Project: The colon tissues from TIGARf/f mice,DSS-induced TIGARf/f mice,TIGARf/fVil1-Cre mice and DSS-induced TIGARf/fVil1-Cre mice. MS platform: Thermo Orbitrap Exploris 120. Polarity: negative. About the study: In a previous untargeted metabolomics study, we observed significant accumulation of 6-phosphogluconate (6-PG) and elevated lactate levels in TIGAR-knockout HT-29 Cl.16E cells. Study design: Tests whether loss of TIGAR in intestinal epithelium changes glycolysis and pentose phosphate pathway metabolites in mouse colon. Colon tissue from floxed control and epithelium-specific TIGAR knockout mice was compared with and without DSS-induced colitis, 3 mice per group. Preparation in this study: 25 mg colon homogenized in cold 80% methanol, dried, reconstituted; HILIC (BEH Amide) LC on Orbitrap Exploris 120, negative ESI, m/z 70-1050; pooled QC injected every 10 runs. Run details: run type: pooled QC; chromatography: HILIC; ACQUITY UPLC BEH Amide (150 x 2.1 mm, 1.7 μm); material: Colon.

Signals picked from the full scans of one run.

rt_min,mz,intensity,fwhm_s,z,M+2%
12.76,84.991,1.3e5,9,-,-
12.76,118.933,3.4e4,2,-,-
12.78,112.015,1.4e5,2,-,-
12.78,109.016,7.5e4,3,-,-
12.78,88.004,6.8e4,34,-,-
12.79,132.929,3.7e4,24,-,-
12.79,155.002,1.8e5,8,-,-
12.79,138.971,3.2e4,61,-,-
12.80,87.045,7.8e4,24,-,-
12.81,90.010,3.6e4,3,-,-
12.82,114.934,2.0e5,5,-,-
12.82,129.056,1.6e5,9,-,-
12.82,72.993,6.4e4,6,-,-
12.82,82.954,3.3e4,23,-,-
12.82,114.020,3.2e4,18,-,-
12.82,122.976,8.5e4,3,-,-
12.82,120.017,6.5e4,4,-,-
12.83,115.077,1.3e5,9,-,-
12.84,87.045,8.0e4,11,-,-
12.84,95.980,7.0e4,4,-,-
12.84,79.018,3.8e4,4,-,-
12.85,98.025,6.8e4,5,1,-
12.86,101.061,3.0e5,9,1,-
12.87,118.016,7.2e4,4,-,-
12.87,119.024,3.9e4,1,-,-
12.87,93.009,1.6e5,10,-,-
12.87,111.020,1.4e5,22,-,-
12.87,118.927,1.2e5,11,-,-
12.87,102.010,7.1e4,9,-,-
12.87,98.949,6.4e4,21,-,-
12.87,91.030,4.2e4,5,-,-
12.88,114.935,1.9e5,1,-,-
12.88,132.929,3.5e4,23,-,-
12.89,78.919,2.2e5,2,-,-
12.89,129.056,1.6e5,6,-,-
12.89,98.025,6.4e4,2,-,-
12.90,86.000,5.2e4,101,-,-
12.90,148.924,5.1e4,46,-,-
12.90,90.010,4.0e4,7,-,-
12.90,119.024,3.8e4,2,1,-
12.91,96.020,2.0e5,5,-,-
12.92,95.980,5.8e4,5,-,-
12.92,87.009,4.9e4,38,-,-
12.93,114.934,2.0e5,4,-,-
12.93,89.024,9.0e4,11,-,-
12.93,91.030,4.0e4,4,-,-
12.94,80.002,1.1e5,5,1,-
12.94,118.016,6.8e4,3,-,-
12.94,119.024,4.1e4,2,-,-
12.94,118.993,3.5e4,8,-,-
12.95,104.013,3.9e4,3,-,-
12.95,79.018,3.8e4,5,-,-
12.95,103.018,3.4e4,27,-,-
12.96,101.061,2.9e5,4,-,-
12.96,90.010,3.9e4,7,-,-
12.96,138.020,3.8e4,65,-,-
12.96,102.010,6.8e4,11,-,-
12.96,91.030,4.0e4,3,-,-
12.97,78.919,2.2e5,5,-,-
12.97,155.002,1.6e5,12,-,-
12.97,111.020,1.6e5,5,-,-
12.97,118.927,1.2e5,7,-,-
12.97,118.933,3.8e4,15,-,-
12.97,122.976,8.7e4,13,-,-
12.97,120.017,6.2e4,6,-,-
12.97,98.025,5.9e4,12,-,-
12.98,96.009,5.7e4,3,-,-
12.99,115.077,1.4e5,13,-,-
13.00,129.056,1.6e5,7,-,-
13.00,74.033,9.9e4,3,-,-
13.00,119.947,3.9e4,5,-,-
13.01,112.015,1.6e5,2,-,-
13.01,118.016,7.2e4,3,-,-
13.02,74.033,9.5e4,4,-,-
13.02,87.045,7.9e4,5,-,-
13.03,80.002,1.1e5,5,1,-
13.03,121.016,8.2e4,4,-,-
13.03,106.028,3.3e4,4,-,-
13.04,91.030,4.0e4,3,-,-
13.04,82.028,3.3e4,5,-,-
13.05,109.016,7.8e4,10,-,-
13.05,120.017,5.8e4,2,-,-
13.05,104.013,4.1e4,5,-,-
13.05,78.919,2.2e5,6,-,-
13.05,111.020,1.6e5,5,-,-
13.05,84.991,1.4e5,12,-,-
13.05,118.016,7.0e4,3,-,-
13.05,79.018,3.9e4,5,-,-
13.05,106.029,3.2e4,1,-,-
13.06,119.976,3.7e4,39,-,-
13.07,91.030,3.8e4,5,-,-
13.07,102.010,6.2e4,1,-,-
13.07,95.980,5.0e4,3,-,-
13.08,93.009,1.4e5,14,-,-
13.08,120.017,5.8e4,3,-,-
13.09,78.919,2.2e5,2,-,-
13.09,111.020,1.6e5,2,-,-
13.10,112.999,1.1e5,58,-,-
13.10,143.991,8.7e4,45,-,-
13.10,90.010,4.0e4,20,-,-
13.11,84.991,1.4e5,5,-,-
13.11,121.016,8.5e4,5,-,-
13.11,118.933,3.8e4,5,-,-
13.11,118.993,3.7e4,13,-,-
13.11,119.024,4.4e4,2,-,-
13.12,114.934,2.1e5,3,-,-
13.12,118.927,1.2e5,3,-,-
13.12,88.004,6.3e4,9,-,-
13.12,120.017,5.2e4,2,-,-
13.12,95.980,4.6e4,4,-,-
13.13,111.020,1.7e5,3,-,-
13.13,109.016,8.5e4,5,-,-
13.13,118.016,7.3e4,5,-,-
13.13,79.018,4.0e4,5,-,-
13.13,103.018,3.8e4,9,-,-
13.14,96.020,2.1e5,5,-,-
13.14,112.015,1.7e5,5,-,-
13.14,129.056,1.6e5,6,-,-
13.14,80.002,1.2e5,5,1,-
13.14,108.032,4.9e4,5,-,-
13.14,104.013,4.5e4,5,-,-
13.14,82.028,3.3e4,5,-,-
13.16,91.030,3.8e4,6,-,-
13.16,101.061,2.8e5,3,-,-
13.16,76.970,2.7e5,3,-,-
13.16,118.927,1.2e5,2,-,-
13.16,120.017,5.6e4,6,-,-
13.17,115.077,1.3e5,9,-,-
13.17,98.949,6.2e4,16,-,-
13.17,119.947,3.3e4,3,-,-
13.17,155.002,1.5e5,6,-,-
13.18,115.077,1.2e5,4,-,-
13.19,112.015,1.8e5,3,-,-
13.19,155.033,9.9e4,23,-,-
13.19,95.025,5.0e4,20,-,-
13.19,118.933,3.9e4,2,-,-
13.19,118.993,3.7e4,2,-,-
13.20,111.020,1.8e5,4,1,-
13.20,84.991,1.4e5,5,-,-
13.20,101.024,6.3e4,6,1,-
13.21,115.040,1.0e5,3,1,-
13.23,114.934,2.8e5,8,-,-
13.23,124.002,1.9e5,3,-,-
13.23,119.024,4.3e4,5,-,-
13.24,96.020,2.2e5,5,-,-
13.24,118.927,1.6e5,5,-,-
13.24,143.991,1.3e5,2,-,-
13.24,80.002,1.1e5,5,-,-
13.24,121.016,9.0e4,5,-,-
13.24,109.016,8.7e4,4,-,-
13.24,118.933,4.9e4,11,-,-
13.24,104.013,4.4e4,5,-,-
13.24,79.018,4.2e4,5,-,-
13.25,111.020,1.3e5,1,-,-
13.26,124.002,2.2e5,5,-,-
13.26,84.991,8.5e4,1,-,-
13.26,102.010,8.4e4,8,-,-
13.26,106.986,3.8e4,17,-,-
13.27,143.991,1.3e5,13,-,-
13.27,101.061,2.2e5,3,-,-
13.27,75.009,6.7e4,5,-,-
13.27,87.045,3.8e4,10,-,-
13.27,120.017,3.5e4,11,-,-
13.28,114.934,2.8e5,8,-,-
13.28,93.009,1.4e5,4,-,-
13.29,116.924,4.1e4,11,-,-
13.30,135.043,1.5e5,3,-,-
13.30,121.016,8.9e4,5,-,-
13.30,117.021,8.3e4,5,-,-
13.30,82.028,3.2e4,5,-,-
13.32,124.002,1.6e5,4,-,-
13.32,118.927,1.5e5,4,-,-
13.32,80.002,1.1e5,5,1,-
13.32,89.024,9.4e4,4,-,-
13.32,79.018,4.2e4,5,-,-
13.32,102.010,8.0e4,2,-,-
13.32,119.023,4.4e4,5,1,6
13.33,122.976,6.8e4,7,-,-
13.33,118.993,4.0e4,9,-,-
13.34,118.016,7.4e4,5,-,-
13.34,104.013,4.4e4,5,-,-
13.34,106.029,3.4e4,5,-,-
13.34,89.024,9.9e4,3,-,-
13.34,98.025,7.9e4,7,-,-
13.34,102.010,7.1e4,3,-,-
13.35,98.949,5.2e4,20,-,-
13.35,119.947,4.1e4,10,-,-
13.36,94.981,3.1e5,8,-,-
13.36,118.927,1.4e5,2,-,-
13.36,72.993,3.9e4,3,-,-
13.36,122.976,6.8e4,7,-,-
13.37,116.923,3.8e4,8,-,-
13.40,111.020,1.4e5,10,-,-
13.40,89.024,1.1e5,4,-,-
13.41,114.934,2.5e5,5,-,-
13.41,112.015,1.5e5,10,-,-
13.41,118.927,1.4e5,5,-,-
13.41,80.002,1.1e5,4,-,-
13.41,109.016,8.5e4,11,-,-
13.41,121.016,8.5e4,5,-,-
13.41,102.010,8.0e4,9,-,-
13.42,93.009,1.2e5,6,-,-
13.42,96.020,2.1e5,5,-,-
13.44,129.056,1.3e5,8,-,-
13.44,132.868,9.3e4,14,-,-
13.44,98.025,7.9e4,6,-,-
13.44,115.076,5.2e4,4,-,-
13.44,72.993,3.9e4,4,-,-
13.45,114.934,2.5e5,1,-,-
13.45,78.919,2.0e5,13,-,-
13.45,87.009,4.2e4,10,-,-
13.45,116.924,3.6e4,8,-,-
13.45,100.004,3.3e4,11,-,-
13.45,116.972,4.5e4,7,-,-
13.46,89.024,1.0e5,4,-,-
13.47,118.016,7.0e4,2,-,-
13.47,122.976,6.6e4,2,-,-
13.48,93.009,1.3e5,7,-,-
13.48,129.056,1.3e5,3,-,-
13.48,132.868,1.0e5,3,-,-
13.48,112.999,9.0e4,10,-,-
13.48,121.016,8.4e4,5,-,-
13.48,104.013,4.2e4,3,-,-
13.48,72.993,3.9e4,5,-,-
13.49,112.015,1.5e5,4,-,-
13.49,143.991,1.2e5,16,-,-
13.49,109.016,8.6e4,7,-,-
13.50,96.020,2.1e5,5,-,-
13.50,75.009,7.6e4,15,1,-
13.50,116.972,5.4e4,3,-,-
13.50,115.077,4.8e4,22,-,-
13.50,116.923,3.8e4,8,-,-
13.50,90.010,3.6e4,5,-,-
13.51,84.991,1.3e5,3,-,-
13.51,118.016,7.0e4,3,-,-
13.51,104.013,4.3e4,2,-,-
13.51,123.019,3.3e4,5,-,-
13.51,123.902,3.2e4,50,-,-
13.51,91.030,3.2e4,8,-,-
13.53,80.002,1.1e5,5,-,-
13.53,76.970,6.6e4,16,-,-
13.54,129.056,1.3e5,5,-,-
13.54,132.868,1.2e5,5,-,-
13.54,114.934,2.5e5,6,-,-
13.54,98.025,8.7e4,6,-,-
13.55,122.976,6.7e4,4,-,-
13.55,118.993,4.3e4,54,-,-
13.56,119.947,1.3e5,9,-,-
13.57,114.934,2.4e5,3,-,-
13.57,121.016,8.8e4,6,-,-
13.58,94.981,2.9e5,6,-,-
13.58,112.015,1.4e5,3,-,-
13.59,117.021,8.5e4,14,-,-
13.59,104.013,4.6e4,5,-,-
13.59,101.024,3.2e4,6,-,-
13.60,84.991,1.4e5,6,-,-
13.60,119.947,1.3e5,3,-,-
13.60,111.020,1.3e5,6,-,-
13.60,75.009,8.0e4,5,-,-
13.61,118.016,7.4e4,10,-,-
13.61,79.018,4.1e4,6,-,-
13.61,100.004,3.9e4,8,-,-
13.62,93.009,1.2e5,5,-,-
13.62,89.024,1.1e5,6,-,-
13.62,92.013,3.5e4,5,1,-
13.62,116.923,3.4e4,11,-,-
13.63,112.015,1.4e5,3,-,-
13.63,102.010,9.7e4,6,-,-
13.63,124.002,1.7e5,2,-,-
13.64,114.934,2.5e5,3,-,-
13.64,72.993,4.2e4,13,-,-
13.64,134.895,1.3e5,14,-,-
13.64,122.976,6.9e4,3,-,-
13.65,116.972,6.8e4,9,-,-
13.66,118.927,1.4e5,4,-,-
13.66,112.999,8.7e4,3,-,-
13.66,102.010,8.6e4,4,-,-
13.67,132.868,1.2e5,7,-,-
13.67,90.010,4.1e4,10,-,-
13.67,100.004,3.8e4,3,-,-
13.68,114.934,2.3e5,2,-,-
13.68,78.919,2.0e5,12,-,-
13.68,111.020,1.3e5,10,-,-
13.68,98.025,9.7e4,9,-,-
13.68,75.009,8.1e4,5,-,-
13.69,94.981,2.8e5,2,-,-
13.69,112.015,1.5e5,2,-,-
13.69,119.947,1.4e5,4,-,-
13.69,129.056,1.3e5,2,-,-
13.69,89.024,1.1e5,7,-,-
13.69,83.025,9.7e4,40,-,-
13.70,135.042,1.7e5,12,-,-
13.70,101.061,1.7e5,6,-,-
13.70,121.016,9.2e4,17,-,-
13.71,94.981,2.8e5,7,-,-
13.71,114.934,2.5e5,5,-,-
13.71,98.025,9.9e4,6,-,-
13.71,104.013,4.3e4,6,-,-
13.72,132.868,1.2e5,4,-,-
13.72,102.010,7.1e4,2,-,-
13.72,90.010,3.8e4,8,-,-
13.73,93.009,1.3e5,19,-,-
13.73,119.947,1.5e5,4,-,-
13.73,134.895,1.5e5,1,-,-
13.73,102.010,8.7e4,15,-,-
13.76,129.056,1.3e5,4,-,-
13.76,122.976,6.5e4,7,-,-
13.76,123.902,3.7e4,22,-,-
13.77,112.015,1.4e5,5,-,-
13.79,72.993,4.6e4,14,-,-
13.80,78.919,2.0e5,2,-,-
13.81,134.895,1.5e5,5,-,-
13.81,118.016,7.1e4,4,-,-
13.81,76.970,5.8e4,4,-,-
13.82,101.061,1.7e5,6,-,-
13.83,94.981,2.7e5,4,-,-
13.83,118.927,1.4e5,11,-,-
13.83,132.868,1.2e5,13,-,-
13.83,98.025,1.1e5,3,-,-
13.83,116.923,3.8e4,21,-,-
13.83,124.002,1.3e5,2,-,-
13.84,84.991,1.2e5,2,-,-
13.84,98.949,5.3e4,15,-,-
13.85,114.934,2.5e5,10,-,-
13.86,122.976,7.2e4,3,-,-
13.86,100.004,4.1e4,11,-,-
13.87,134.895,1.6e5,3,-,-
13.87,129.056,1.2e5,8,-,-
13.87,143.991,1.1e5,6,-,-
13.88,118.933,4.5e4,10,-,-
13.88,101.061,1.7e5,6,-,-
13.88,118.016,7.9e4,6,-,-
13.89,116.972,8.5e4,16,-,-
13.90,134.895,1.6e5,2,-,-
13.90,119.947,1.5e5,8,-,-
13.90,76.970,5.8e4,3,-,-
13.91,118.927,1.4e5,3,-,-
13.92,94.981,2.7e5,3,-,-
13.92,89.024,1.1e5,11,-,-
13.92,76.970,6.0e4,4,-,-
13.93,115.077,4.7e4,62,-,-
13.94,118.927,1.4e5,3,-,-
13.96,90.010,3.8e4,9,-,-
13.97,119.947,1.6e5,4,-,-
13.98,102.010,9.1e4,4,-,-
13.98,114.934,2.4e5,2,-,-
13.98,112.015,1.4e5,6,-,-
13.98,76.970,6.0e4,12,-,-
13.98,104.013,4.5e4,9,1,-
14.00,135.042,1.7e5,8,-,-
14.00,111.020,1.1e5,3,-,-
14.01,143.991,1.1e5,11,-,-
14.01,118.016,7.8e4,4,-,-
14.01,114.934,2.5e5,2,-,-
14.01,78.919,2.0e5,13,-,-
14.01,134.895,1.7e5,7,-,-
14.01,87.009,4.3e4,19,-,-
14.02,118.927,1.4e5,3,-,-
14.02,129.056,1.4e5,6,-,-
14.02,89.024,1.1e5,1,-,-
14.02,72.993,4.4e4,4,-,-
14.04,111.020,1.1e5,6,-,-
14.04,116.923,4.1e4,12,-,-
14.04,115.040,3.5e4,7,-,-
14.05,121.944,5.6e4,37,-,-
14.05,82.029,3.8e4,62,-,-
14.06,132.868,1.2e5,10,-,-
14.06,98.025,1.1e5,12,-,-
14.06,118.016,7.3e4,3,-,-
14.06,108.032,5.5e4,74,-,-
14.07,94.981,2.7e5,4,-,-
14.07,123.902,3.6e4,7,-,-
14.08,114.934,2.6e5,5,-,-
14.08,119.947,1.6e5,6,-,-
14.08,118.016,7.9e4,5,-,-
14.08,95.025,5.1e4,69,1,10
14.09,112.015,1.5e5,6,-,-
14.09,87.009,4.4e4,18,-,-
14.10,78.919,2.1e5,6,-,-
14.11,98.949,5.4e4,16,-,-
14.11,94.981,2.7e5,8,-,-
14.11,129.056,1.3e5,6,-,-
14.11,122.976,6.4e4,8,-,-
14.11,72.993,4.7e4,5,-,-
14.12,119.947,1.6e5,5,-,-
14.12,112.015,1.5e5,2,-,-
14.12,98.025,1.1e5,6,-,-
14.13,89.024,1.0e5,3,-,-
14.13,104.013,4.7e4,6,1,-
14.13,115.040,3.8e4,7,-,-
14.15,111.020,1.1e5,10,-,-
14.15,100.004,4.2e4,57,-,-
14.16,102.010,1.0e5,6,-,-
14.18,129.056,1.3e5,6,-,-
14.19,118.927,1.5e5,11,-,-
14.19,76.970,5.7e4,11,-,-
14.21,134.895,1.9e5,12,-,-
14.21,132.868,1.2e5,7,-,-
14.21,75.009,9.2e4,22,-,-
14.21,96.020,2.3e5,41,-,-
